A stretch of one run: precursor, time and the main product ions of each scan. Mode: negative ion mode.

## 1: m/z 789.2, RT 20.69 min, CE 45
{"mass": [107.1, 110.3, 153.6, 258.6, 288.1, 336.7, 455.8, 462.4, 541.7, 789.2], "h": [20, 20, 21, 19, 21, 19, 22, 19, 24, 100]}

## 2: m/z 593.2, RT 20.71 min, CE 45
{"mass": [160.1, 227.9, 228.5, 234.7, 270.1, 513.4, 593.2], "h": [52, 59, 63, 65, 58, 58, 100]}

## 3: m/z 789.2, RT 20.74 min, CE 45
{"mass": [113.7, 148.9, 161.6, 176.0, 197.8, 208.0, 238.2, 522.1, 571.0, 789.2], "h": [17, 19, 15, 16, 20, 19, 22, 26, 18, 100]}

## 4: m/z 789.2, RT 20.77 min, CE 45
{"mass": [108.8, 124.8, 146.0, 147.9, 182.8, 197.8, 391.3, 463.5, 635.0, 789.2], "h": [15, 13, 13, 14, 15, 15, 15, 14, 13, 100]}

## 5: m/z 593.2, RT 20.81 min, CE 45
{"mass": [130.0, 130.0, 176.0, 200.4, 295.4, 297.2, 364.0, 368.6, 554.6, 593.2], "h": [37, 37, 38, 39, 44, 42, 36, 38, 39, 100]}

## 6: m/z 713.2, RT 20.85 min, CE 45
{"mass": [128.6, 213.0, 215.6, 261.1, 261.4, 285.8, 290.8, 299.9, 321.6, 713.2], "h": [26, 26, 25, 25, 31, 25, 25, 25, 24, 100]}

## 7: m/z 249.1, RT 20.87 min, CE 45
{"mass": [113.8, 117.8, 125.4, 128.6, 143.8, 156.6, 181.0, 181.7, 235.9, 236.3], "h": [77, 100, 77, 81, 87, 83, 85, 82, 87, 95]}

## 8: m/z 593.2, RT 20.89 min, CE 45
{"mass": [103.1, 129.4, 145.4, 149.8, 158.2, 191.5, 194.4, 247.5, 583.6, 593.2], "h": [28, 34, 34, 33, 35, 33, 33, 34, 36, 100]}

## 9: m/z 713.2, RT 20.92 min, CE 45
{"mass": [128.5, 136.3, 139.4, 172.4, 196.0, 273.4, 337.9, 395.5, 669.2, 713.2], "h": [25, 24, 24, 22, 24, 23, 24, 23, 40, 100]}

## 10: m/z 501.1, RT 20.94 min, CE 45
{"mass": [119.2, 127.6, 160.5, 164.7, 197.6, 218.0, 313.7, 320.5, 359.9, 501.1], "h": [29, 28, 29, 24, 31, 30, 24, 27, 25, 100]}

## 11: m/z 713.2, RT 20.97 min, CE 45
{"mass": [110.4, 115.1, 144.8, 146.5, 151.9, 190.4, 605.3, 669.2, 681.2, 713.2], "h": [29, 25, 26, 27, 25, 27, 29, 44, 28, 100]}

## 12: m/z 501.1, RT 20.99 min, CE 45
{"mass": [107.7, 129.7, 164.2, 173.7, 175.7, 229.0, 240.8, 268.6, 352.4, 501.1], "h": [24, 27, 25, 24, 23, 24, 24, 24, 25, 100]}

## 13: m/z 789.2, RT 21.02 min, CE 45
{"mass": [100.2, 116.0, 175.6, 190.6, 209.5, 260.9, 272.3, 476.1, 635.7, 789.2], "h": [14, 12, 13, 13, 12, 13, 13, 13, 12, 100]}

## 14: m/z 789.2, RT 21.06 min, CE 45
{"mass": [105.8, 109.0, 154.5, 202.2, 225.1, 316.4, 332.4, 681.6, 781.4, 789.2], "h": [17, 18, 18, 20, 23, 22, 18, 23, 17, 100]}

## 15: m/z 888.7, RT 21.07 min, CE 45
{"mass": [103.2, 143.1, 150.4, 192.0, 193.9, 234.2, 241.1, 364.4, 634.9, 775.4], "h": [84, 100, 97, 83, 89, 87, 87, 90, 88, 96]}

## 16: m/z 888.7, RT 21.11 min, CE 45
{"mass": [101.1, 119.4, 128.0, 141.8, 259.8, 293.6, 356.8, 391.3, 418.0, 729.1], "h": [87, 78, 77, 76, 75, 77, 75, 100, 77, 74]}

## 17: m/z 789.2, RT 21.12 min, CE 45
{"mass": [116.0, 159.1, 283.0, 356.9, 405.6, 442.0, 557.6, 603.9, 692.4, 789.2], "h": [16, 18, 17, 17, 17, 16, 16, 15, 16, 100]}

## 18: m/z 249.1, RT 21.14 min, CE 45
{"mass": [113.2, 135.3, 138.8, 150.9, 184.3, 185.1, 202.5, 211.3, 249.1], "h": [49, 37, 42, 35, 35, 38, 43, 32, 100]}

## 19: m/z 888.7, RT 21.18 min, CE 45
{"mass": [106.6, 113.3, 117.6, 141.7, 233.7, 242.1, 292.6, 300.5, 366.2, 646.0], "h": [80, 81, 83, 83, 81, 89, 82, 84, 86, 100]}

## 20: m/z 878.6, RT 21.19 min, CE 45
{"mass": [145.0, 174.9, 189.8, 276.6, 407.6, 439.7, 698.8, 753.6, 842.7, 878.6], "h": [75, 56, 59, 57, 56, 56, 59, 58, 75, 100]}

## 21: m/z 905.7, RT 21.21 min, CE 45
{"mass": [108.0, 122.4, 168.9, 281.7, 351.3, 420.4, 623.8, 719.6, 739.6, 905.4], "h": [84, 86, 88, 93, 93, 92, 92, 82, 86, 100]}

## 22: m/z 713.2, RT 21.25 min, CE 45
{"mass": [157.6, 184.8, 205.9, 232.2, 365.7, 371.5, 559.5, 665.0, 673.1, 713.2], "h": [22, 22, 22, 25, 23, 23, 22, 25, 24, 100]}

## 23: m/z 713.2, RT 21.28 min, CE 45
{"mass": [100.9, 111.9, 151.0, 155.3, 157.3, 199.9, 207.4, 319.9, 570.6, 713.2], "h": [37, 42, 36, 35, 38, 38, 38, 34, 38, 100]}

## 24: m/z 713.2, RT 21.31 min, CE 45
{"mass": [123.2, 209.2, 248.0, 254.4, 302.7, 325.7, 450.3, 517.3, 669.2, 713.2], "h": [27, 29, 26, 29, 27, 25, 28, 28, 53, 100]}

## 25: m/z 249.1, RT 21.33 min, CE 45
{"mass": [109.3, 117.9, 173.7, 226.9, 249.1], "h": [36, 41, 39, 42, 100]}

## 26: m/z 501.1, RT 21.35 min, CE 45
{"mass": [116.4, 132.7, 151.0, 169.6, 211.3, 235.8, 318.3, 348.9, 355.1, 501.1], "h": [21, 25, 23, 25, 23, 22, 23, 21, 25, 100]}

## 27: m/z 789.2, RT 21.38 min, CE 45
{"mass": [105.8, 171.7, 232.6, 239.5, 247.4, 405.2, 525.0, 605.1, 654.0, 789.2], "h": [16, 14, 16, 14, 15, 16, 15, 14, 15, 100]}

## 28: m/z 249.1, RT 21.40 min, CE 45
{"mass": [107.0, 120.9, 121.9, 138.2, 170.4, 182.9, 193.7, 200.0, 201.2, 232.0], "h": [75, 87, 82, 77, 100, 73, 84, 75, 82, 92]}

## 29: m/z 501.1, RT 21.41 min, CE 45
{"mass": [142.6, 167.4, 228.2, 237.4, 304.4, 401.4, 484.5, 501.1], "h": [22, 22, 26, 23, 25, 22, 22, 100]}

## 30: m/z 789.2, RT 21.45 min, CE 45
{"mass": [116.3, 165.3, 212.1, 217.4, 314.4, 350.4, 383.6, 411.2, 672.5, 789.2], "h": [14, 15, 16, 17, 19, 14, 16, 17, 15, 100]}

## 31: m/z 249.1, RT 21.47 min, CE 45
{"mass": [101.3, 109.6, 120.2], "h": [100, 96, 96]}

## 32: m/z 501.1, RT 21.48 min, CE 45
{"mass": [119.9, 153.6, 230.3, 234.9, 260.7, 276.6, 319.8, 322.1, 351.0, 501.1], "h": [26, 26, 28, 26, 25, 26, 31, 26, 26, 100]}

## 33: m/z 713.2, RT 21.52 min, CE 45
{"mass": [100.0, 113.5, 116.5, 148.9, 162.5, 262.7, 337.7, 595.3, 669.2, 713.2], "h": [27, 27, 33, 34, 29, 24, 29, 32, 40, 100]}

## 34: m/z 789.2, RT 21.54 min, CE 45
{"mass": [139.2, 205.9, 267.4, 319.8, 388.6, 452.3, 515.1, 594.0, 687.4, 789.2], "h": [17, 19, 18, 18, 17, 16, 17, 17, 19, 100]}

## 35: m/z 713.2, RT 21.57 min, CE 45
{"mass": [102.0, 123.2, 167.7, 172.9, 253.2, 327.6, 339.3, 574.0, 669.2, 713.2], "h": [23, 23, 27, 26, 24, 27, 23, 24, 45, 100]}

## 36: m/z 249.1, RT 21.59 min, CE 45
{"mass": [114.3, 140.6, 143.5, 154.2, 172.8, 182.4, 184.0, 187.5, 236.1], "h": [87, 86, 100, 100, 83, 93, 85, 81, 82]}

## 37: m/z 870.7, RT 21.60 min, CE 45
{"mass": [131.3, 134.7, 144.4, 204.9, 221.6, 231.9, 245.1, 262.3, 366.5, 384.7], "h": [85, 94, 90, 92, 92, 100, 86, 85, 87, 92]}

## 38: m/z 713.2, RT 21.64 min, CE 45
{"mass": [101.8, 108.7, 132.3, 166.0, 176.1, 455.7, 572.3, 669.2, 670.4, 713.2], "h": [22, 26, 22, 20, 19, 20, 28, 47, 22, 100]}

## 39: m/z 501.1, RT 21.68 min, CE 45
{"mass": [103.0, 104.0, 106.8, 171.1, 174.2, 174.2, 231.1, 378.5, 498.3, 501.1], "h": [23, 29, 23, 27, 27, 21, 29, 28, 30, 100]}

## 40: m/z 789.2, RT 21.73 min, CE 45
{"mass": [112.2, 122.9, 127.5, 144.2, 199.1, 205.2, 245.5, 275.2, 279.8, 789.2], "h": [15, 17, 15, 18, 16, 15, 16, 16, 15, 100]}

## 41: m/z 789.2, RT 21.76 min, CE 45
{"mass": [106.8, 106.8, 110.7, 133.6, 184.6, 316.3, 789.2], "h": [14, 12, 14, 15, 15, 14, 100]}

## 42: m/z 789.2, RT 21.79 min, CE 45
{"mass": [103.3, 107.2, 169.1, 191.9, 250.1, 287.4, 314.2, 413.5, 607.0, 789.2], "h": [14, 13, 14, 13, 15, 13, 13, 13, 13, 100]}

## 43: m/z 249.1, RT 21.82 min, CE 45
{"mass": [110.1, 110.4, 110.6, 115.9, 155.7, 162.2, 168.0, 194.2, 197.5], "h": [78, 82, 69, 80, 100, 71, 77, 76, 80]}

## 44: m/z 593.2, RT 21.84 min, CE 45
{"mass": [116.9, 165.3, 192.2, 194.2, 212.3, 241.4, 316.7, 343.3, 359.7, 593.2], "h": [28, 30, 28, 27, 31, 27, 28, 29, 29, 100]}

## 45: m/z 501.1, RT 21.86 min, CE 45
{"mass": [106.8, 182.3, 193.4, 200.5, 201.3, 229.7, 304.9, 312.7, 465.0, 501.1], "h": [28, 25, 28, 28, 27, 24, 24, 28, 25, 100]}

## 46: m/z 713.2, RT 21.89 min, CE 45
{"mass": [132.6, 171.9, 201.3, 234.6, 250.3, 255.6, 662.8, 669.2, 712.8, 713.2], "h": [26, 29, 33, 27, 31, 32, 27, 35, 32, 100]}

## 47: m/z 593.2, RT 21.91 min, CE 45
{"mass": [130.1, 139.2, 176.3, 201.0, 295.0, 303.7, 314.8, 326.2, 458.1, 593.2], "h": [25, 28, 33, 24, 25, 27, 25, 27, 26, 100]}

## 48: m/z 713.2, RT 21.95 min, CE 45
{"mass": [136.9, 149.5, 180.6, 229.0, 251.9, 485.3, 577.9, 628.6, 669.2, 713.2], "h": [29, 30, 29, 29, 28, 29, 41, 29, 56, 100]}

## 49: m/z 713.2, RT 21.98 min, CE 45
{"mass": [138.8, 152.8, 163.8, 257.3, 298.9, 395.6, 459.5, 669.2, 670.2, 713.2], "h": [22, 23, 23, 23, 25, 21, 23, 27, 25, 100]}

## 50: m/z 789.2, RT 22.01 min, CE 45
{"mass": [100.4, 120.0, 127.8, 208.8, 283.9, 388.7, 578.7, 789.2], "h": [12, 15, 13, 14, 14, 13, 14, 100]}

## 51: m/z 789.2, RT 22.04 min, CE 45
{"mass": [100.3, 122.7, 275.0, 338.1, 471.9, 483.0, 484.0, 537.1, 542.3, 789.2], "h": [14, 12, 12, 13, 13, 12, 11, 15, 12, 100]}

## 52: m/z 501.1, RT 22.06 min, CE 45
{"mass": [104.7, 107.8, 111.4, 128.3, 166.5, 211.5, 251.9, 362.8, 481.6, 501.1], "h": [41, 37, 38, 40, 39, 37, 46, 48, 37, 100]}

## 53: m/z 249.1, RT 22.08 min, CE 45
{"mass": [102.6, 103.5, 112.4, 120.1, 136.3, 141.4, 159.6, 162.5, 189.7, 249.2], "h": [47, 56, 49, 54, 64, 54, 50, 52, 52, 100]}

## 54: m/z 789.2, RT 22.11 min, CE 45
{"mass": [104.4, 141.5, 340.6, 432.0, 475.1, 476.6, 574.0, 675.8, 686.0, 789.2], "h": [14, 15, 14, 14, 14, 14, 14, 16, 15, 100]}

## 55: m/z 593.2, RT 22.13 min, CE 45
{"mass": [109.1, 126.0, 144.4, 149.8, 170.5, 304.5, 415.4, 447.0, 486.8, 593.2], "h": [28, 26, 25, 28, 28, 26, 29, 26, 26, 100]}

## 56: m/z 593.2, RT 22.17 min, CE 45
{"mass": [102.7, 169.9, 184.9, 203.3, 209.3, 318.7, 345.9, 387.6, 418.9, 593.2], "h": [28, 27, 30, 27, 29, 29, 30, 28, 28, 100]}

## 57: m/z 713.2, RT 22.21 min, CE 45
{"mass": [156.5, 182.7, 187.4, 219.1, 453.6, 482.6, 655.5, 661.2, 669.2, 713.2], "h": [29, 35, 28, 27, 28, 30, 34, 31, 38, 100]}

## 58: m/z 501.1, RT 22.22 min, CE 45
{"mass": [104.8, 227.5, 228.4, 501.1], "h": [18, 20, 24, 100]}

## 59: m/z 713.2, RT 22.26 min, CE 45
{"mass": [100.7, 139.9, 159.1, 170.8, 172.7, 187.1, 196.8, 302.9, 669.2, 713.2], "h": [35, 39, 35, 31, 38, 36, 36, 36, 45, 100]}

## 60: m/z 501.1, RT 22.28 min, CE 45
{"mass": [100.6, 120.5, 139.2, 270.5, 306.8, 333.8, 371.8, 429.4, 495.3, 501.1], "h": [34, 34, 38, 32, 36, 35, 36, 33, 31, 100]}

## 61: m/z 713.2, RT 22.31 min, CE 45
{"mass": [106.1, 174.9, 216.3, 340.0, 504.1, 510.0, 510.5, 572.4, 711.2, 713.2], "h": [31, 32, 28, 29, 31, 32, 30, 29, 30, 100]}

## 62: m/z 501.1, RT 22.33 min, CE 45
{"mass": [101.8, 105.7, 105.9, 110.8, 157.2, 176.7, 185.6, 189.3, 265.6, 501.1], "h": [42, 38, 38, 41, 39, 37, 37, 37, 39, 100]}

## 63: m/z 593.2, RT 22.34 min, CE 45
{"mass": [108.2, 118.7, 130.3, 137.5, 163.3, 197.1, 290.8, 344.9, 383.5, 593.2], "h": [35, 36, 36, 43, 36, 44, 39, 40, 45, 100]}

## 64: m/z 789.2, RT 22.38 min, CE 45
{"mass": [100.4, 101.6, 137.4, 186.6, 211.2, 242.2, 289.0, 492.5, 740.2, 789.2], "h": [13, 13, 12, 12, 12, 12, 12, 12, 13, 100]}

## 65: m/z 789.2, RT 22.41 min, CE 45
{"mass": [104.5, 120.0, 147.3, 228.9, 366.0, 375.0, 440.2, 442.1, 469.5, 789.2], "h": [13, 11, 12, 12, 12, 12, 13, 14, 12, 100]}

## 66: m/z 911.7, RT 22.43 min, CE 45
{"mass": [112.1, 153.7, 200.1, 213.5, 274.9, 310.0, 434.0, 594.8, 805.3, 865.9], "h": [80, 79, 100, 78, 83, 81, 90, 81, 80, 81]}

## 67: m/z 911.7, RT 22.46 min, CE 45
{"mass": [152.9, 153.6, 153.9, 173.8, 235.4, 266.5, 360.0, 463.7, 530.3, 751.0], "h": [83, 93, 86, 93, 100, 91, 94, 93, 86, 86]}

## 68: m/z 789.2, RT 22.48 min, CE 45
{"mass": [122.0, 154.8, 170.0, 209.7, 230.1, 262.4, 566.1, 619.5, 789.2], "h": [13, 11, 12, 11, 10, 12, 12, 15, 100]}

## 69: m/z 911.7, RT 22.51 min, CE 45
{"mass": [102.5, 106.0, 111.8, 131.2, 193.5, 200.1, 258.1, 418.4, 486.6, 621.0], "h": [88, 84, 85, 81, 80, 89, 80, 79, 79, 100]}

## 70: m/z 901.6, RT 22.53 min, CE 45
{"mass": [127.5, 169.0, 176.0, 207.7, 494.2, 530.1, 533.5, 627.0, 659.1, 690.7], "h": [79, 76, 73, 81, 74, 89, 75, 100, 74, 79]}

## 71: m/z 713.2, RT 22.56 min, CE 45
{"mass": [103.3, 115.2, 136.6, 140.0, 314.8, 405.9, 412.3, 661.8, 669.2, 713.2], "h": [18, 18, 18, 18, 19, 18, 18, 20, 32, 100]}

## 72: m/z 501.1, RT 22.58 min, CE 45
{"mass": [134.5, 150.6, 164.0, 208.9, 212.8, 217.2, 351.5, 388.2, 392.0, 501.1], "h": [18, 16, 20, 19, 17, 17, 21, 18, 19, 100]}

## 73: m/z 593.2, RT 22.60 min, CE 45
{"mass": [123.9, 124.1, 147.4, 181.6, 199.8, 261.8, 341.8, 349.5, 514.6, 593.2], "h": [29, 30, 36, 41, 34, 31, 30, 29, 30, 100]}

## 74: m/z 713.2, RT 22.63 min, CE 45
{"mass": [115.3, 148.0, 173.8, 174.1, 229.5, 262.0, 396.7, 457.2, 669.2, 713.2], "h": [32, 40, 31, 31, 32, 31, 34, 32, 78, 100]}

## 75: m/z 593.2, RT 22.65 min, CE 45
{"mass": [101.2, 105.0, 108.7, 127.8, 131.3, 173.4, 199.6, 241.3, 329.1, 593.2], "h": [25, 26, 27, 27, 26, 26, 28, 28, 28, 100]}

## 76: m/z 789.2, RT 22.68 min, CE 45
{"mass": [115.6, 143.1, 166.1, 211.5, 230.0, 259.2, 422.0, 472.6, 589.7, 789.2], "h": [13, 13, 14, 12, 12, 12, 12, 15, 15, 100]}

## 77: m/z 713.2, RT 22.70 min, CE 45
{"mass": [116.6, 175.2, 276.4, 282.6, 326.7, 434.3, 476.2, 669.2, 670.2, 713.2], "h": [26, 26, 23, 23, 25, 25, 24, 36, 24, 100]}

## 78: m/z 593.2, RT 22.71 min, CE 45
{"mass": [102.5, 111.5, 115.0, 130.5, 137.1, 146.3, 232.1, 250.0, 257.8, 593.2], "h": [23, 22, 29, 23, 24, 24, 23, 25, 24, 100]}

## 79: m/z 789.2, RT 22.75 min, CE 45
{"mass": [126.0, 167.7, 175.8, 178.7, 183.4, 189.1, 207.4, 280.1, 421.6, 789.2], "h": [11, 12, 11, 12, 13, 11, 13, 11, 11, 100]}

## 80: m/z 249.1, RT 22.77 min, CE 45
{"mass": [106.6, 110.7, 117.0, 117.0, 125.8, 146.1, 154.1, 178.0, 184.1, 206.4], "h": [76, 77, 81, 76, 85, 100, 84, 86, 79, 84]}

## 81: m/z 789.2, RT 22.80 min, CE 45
{"mass": [103.7, 153.5, 168.3, 177.6, 184.9, 237.8, 350.6, 372.6, 400.7, 789.2], "h": [13, 13, 13, 15, 16, 13, 15, 13, 12, 100]}

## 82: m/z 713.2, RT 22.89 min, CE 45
{"mass": [105.3, 114.9, 164.4, 165.9, 206.8, 400.2, 411.2, 584.7, 669.2, 713.2], "h": [25, 23, 24, 27, 24, 24, 23, 25, 33, 100]}

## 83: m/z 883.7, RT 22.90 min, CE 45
{"mass": [114.4, 133.1, 145.4, 246.0, 284.3, 333.5, 391.9, 624.5, 673.8, 813.7], "h": [92, 100, 88, 97, 87, 83, 91, 84, 86, 90]}

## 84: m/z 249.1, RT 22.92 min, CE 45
{"mass": [106.0, 120.9, 124.9, 187.4], "h": [91, 96, 89, 100]}

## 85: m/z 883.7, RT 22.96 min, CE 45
{"mass": [113.4, 124.0, 172.5, 274.4, 354.5, 376.1, 513.0, 603.4, 881.2, 883.6], "h": [95, 100, 96, 99, 89, 97, 88, 88, 93, 93]}

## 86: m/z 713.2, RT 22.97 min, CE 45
{"mass": [145.1, 165.6, 178.7, 353.5, 471.3, 476.0, 586.8, 630.2, 669.2, 713.2], "h": [24, 23, 23, 25, 25, 24, 24, 23, 34, 100]}

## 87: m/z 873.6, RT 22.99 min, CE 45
{"mass": [127.7, 162.7, 206.2, 270.7, 285.0, 352.6, 376.4, 658.7, 755.8], "h": [84, 78, 95, 94, 82, 100, 88, 82, 77]}

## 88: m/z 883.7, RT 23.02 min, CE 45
{"mass": [100.5, 124.1, 159.7, 165.5, 246.3, 296.3, 314.2, 341.9, 404.6, 438.4], "h": [76, 81, 100, 86, 92, 84, 84, 79, 81, 85]}

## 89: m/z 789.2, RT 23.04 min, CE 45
{"mass": [113.5, 174.7, 217.5, 278.4, 308.6, 316.8, 545.6, 649.0, 760.5, 789.2], "h": [16, 17, 17, 15, 16, 17, 15, 17, 15, 100]}

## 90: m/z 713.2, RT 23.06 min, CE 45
{"mass": [125.0, 126.1, 154.2, 156.5, 252.1, 299.0, 486.4, 592.7, 669.2, 713.2], "h": [23, 24, 22, 24, 23, 26, 24, 22, 71, 100]}

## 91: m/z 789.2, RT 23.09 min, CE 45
{"mass": [107.4, 178.5, 198.3, 271.9, 414.8, 641.0, 652.4, 705.8, 768.2, 789.2], "h": [15, 19, 15, 14, 18, 14, 15, 17, 15, 100]}

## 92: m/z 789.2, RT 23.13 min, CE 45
{"mass": [112.6, 275.5, 332.3, 367.9, 461.3, 560.6, 574.0, 649.6, 651.7, 789.2], "h": [13, 13, 17, 15, 13, 14, 13, 14, 15, 100]}

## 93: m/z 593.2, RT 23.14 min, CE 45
{"mass": [101.5, 108.1, 158.3, 200.1, 250.9, 259.0, 304.8, 358.8, 543.9, 593.2], "h": [33, 30, 30, 29, 30, 29, 30, 29, 30, 100]}

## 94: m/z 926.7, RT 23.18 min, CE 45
{"mass": [114.5, 116.2, 134.1, 141.7, 174.2, 280.5, 298.2, 320.0, 400.7, 785.2], "h": [81, 80, 81, 83, 81, 84, 100, 87, 97, 80]}

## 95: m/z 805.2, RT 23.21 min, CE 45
{"mass": [103.6, 140.6, 145.0, 188.5, 196.9, 266.2, 340.0, 420.4, 442.9, 805.2], "h": [58, 55, 58, 55, 63, 63, 61, 60, 60, 100]}

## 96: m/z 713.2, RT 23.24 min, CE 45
{"mass": [106.6, 115.6, 123.5, 131.9, 204.6, 224.7, 318.0, 427.4, 557.8, 713.2], "h": [22, 26, 24, 26, 21, 21, 23, 24, 22, 100]}

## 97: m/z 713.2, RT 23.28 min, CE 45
{"mass": [115.5, 210.2, 265.8, 313.2, 325.5, 389.8, 434.5, 657.5, 669.2, 713.2], "h": [19, 22, 20, 19, 19, 21, 21, 21, 38, 100]}

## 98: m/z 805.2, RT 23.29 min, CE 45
{"mass": [100.0, 114.0, 125.7, 144.4, 169.2, 373.2, 429.8, 443.7, 474.9, 805.2], "h": [66, 66, 74, 69, 70, 66, 88, 68, 70, 100]}

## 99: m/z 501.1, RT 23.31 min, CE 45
{"mass": [109.5, 139.3, 150.3, 196.9, 210.0, 276.0, 307.7, 477.8, 485.8, 501.1], "h": [32, 32, 43, 37, 32, 31, 32, 31, 32, 100]}

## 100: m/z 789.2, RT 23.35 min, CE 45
{"mass": [104.8, 120.1, 136.8, 137.8, 178.5, 179.4, 227.0, 292.6, 725.7, 789.2], "h": [12, 11, 11, 11, 10, 12, 11, 12, 11, 100]}

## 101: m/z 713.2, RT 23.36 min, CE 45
{"mass": [203.5, 204.9, 281.1, 284.3, 322.3, 441.9, 521.9, 669.2, 670.2, 713.2], "h": [25, 27, 27, 24, 28, 25, 26, 35, 30, 100]}

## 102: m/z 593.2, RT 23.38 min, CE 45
{"mass": [101.1, 102.8, 166.9, 183.9, 253.9, 357.8, 408.4, 529.3, 575.5, 593.2], "h": [32, 37, 30, 31, 30, 28, 29, 33, 32, 100]}

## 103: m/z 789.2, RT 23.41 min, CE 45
{"mass": [104.0, 111.5, 116.0, 173.8, 255.2, 353.6, 404.9, 508.8, 580.3, 789.2], "h": [12, 11, 12, 12, 11, 12, 12, 11, 12, 100]}

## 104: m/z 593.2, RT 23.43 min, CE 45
{"mass": [111.7, 166.1, 255.0, 331.3, 415.7, 487.0, 513.3, 564.0, 583.5, 593.2], "h": [29, 34, 30, 28, 31, 32, 30, 27, 36, 100]}

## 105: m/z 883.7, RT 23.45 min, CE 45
{"mass": [115.2, 118.4, 175.6, 176.6, 181.4, 210.5, 469.2, 528.7, 551.5, 880.4], "h": [80, 81, 91, 91, 82, 82, 84, 100, 84, 85]}

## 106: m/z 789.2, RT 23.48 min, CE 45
{"mass": [110.8, 116.5, 118.0, 126.3, 160.2, 227.5, 228.9, 397.6, 413.6, 789.2], "h": [13, 13, 13, 14, 13, 13, 13, 14, 12, 100]}

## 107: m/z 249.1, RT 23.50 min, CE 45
{"mass": [135.2, 136.9, 140.6, 152.2, 242.6, 243.2, 243.5], "h": [91, 87, 76, 100, 86, 72, 78]}

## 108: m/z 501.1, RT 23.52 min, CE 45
{"mass": [104.5, 174.4, 190.4, 240.2, 263.6, 288.1, 428.4, 442.8, 458.1, 501.1], "h": [45, 43, 45, 43, 45, 42, 44, 45, 41, 100]}

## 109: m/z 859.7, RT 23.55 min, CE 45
{"mass": [130.5, 130.5, 142.3, 211.9, 217.1, 242.6, 250.5, 344.0, 453.5, 458.2], "h": [88, 91, 92, 94, 100, 83, 98, 82, 96, 88]}

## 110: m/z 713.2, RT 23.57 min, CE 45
{"mass": [120.2, 134.1, 212.4, 293.9, 361.1, 378.5, 663.4, 669.2, 674.4, 713.2], "h": [37, 36, 36, 42, 35, 37, 42, 64, 39, 100]}

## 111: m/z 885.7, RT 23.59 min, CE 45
{"mass": [117.2, 166.6, 181.6, 185.2, 194.5, 227.5, 236.6, 241.9, 600.7, 813.8], "h": [100, 92, 89, 82, 92, 88, 79, 79, 94, 83]}

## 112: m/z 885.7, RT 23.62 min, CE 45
{"mass": [192.5, 242.4, 359.9, 413.0, 432.7, 473.3, 478.8, 609.0, 767.5, 885.7], "h": [68, 72, 69, 72, 69, 71, 70, 75, 82, 100]}

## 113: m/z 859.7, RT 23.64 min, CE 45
{"mass": [113.0, 133.0, 161.1, 231.3, 255.2, 262.9, 397.8, 662.9, 753.7, 859.7], "h": [78, 77, 78, 91, 77, 88, 81, 93, 75, 100]}

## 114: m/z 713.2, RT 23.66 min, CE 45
{"mass": [100.5, 104.0, 104.2, 110.2, 116.5, 117.3, 153.2, 423.0, 476.5, 713.2], "h": [24, 25, 22, 22, 21, 23, 21, 28, 26, 100]}

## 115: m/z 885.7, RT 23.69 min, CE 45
{"mass": [104.1, 109.3, 122.0, 237.3, 319.0, 381.2, 503.2, 538.0, 576.6, 694.9], "h": [81, 82, 83, 84, 86, 83, 86, 100, 87, 83]}

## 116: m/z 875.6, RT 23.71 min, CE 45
{"mass": [103.9, 111.6, 186.8, 197.2, 313.4, 378.3, 393.2, 484.2, 517.4, 548.7], "h": [96, 79, 86, 81, 90, 82, 96, 81, 91, 100]}

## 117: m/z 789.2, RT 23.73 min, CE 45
{"mass": [140.5, 162.9, 184.4, 188.0, 330.3, 346.4, 391.2, 554.0, 782.4, 789.2], "h": [13, 14, 15, 13, 15, 14, 18, 16, 15, 100]}

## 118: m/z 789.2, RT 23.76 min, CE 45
{"mass": [131.9, 150.1, 164.7, 252.7, 268.7, 279.7, 323.3, 381.4, 734.2, 789.2], "h": [14, 16, 15, 16, 15, 15, 14, 14, 16, 100]}

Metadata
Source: Hevea pauciflora
Instrument: Thermo LTQ XL
Method: negative mode, reversed phase C18
Material: latex
Sample: sample source: Latex; species: H. pauciflora; chromatography: Reversed phase; CERI L-column3 C18 Metal-Free column (100 x 2mm, 2µm)
Data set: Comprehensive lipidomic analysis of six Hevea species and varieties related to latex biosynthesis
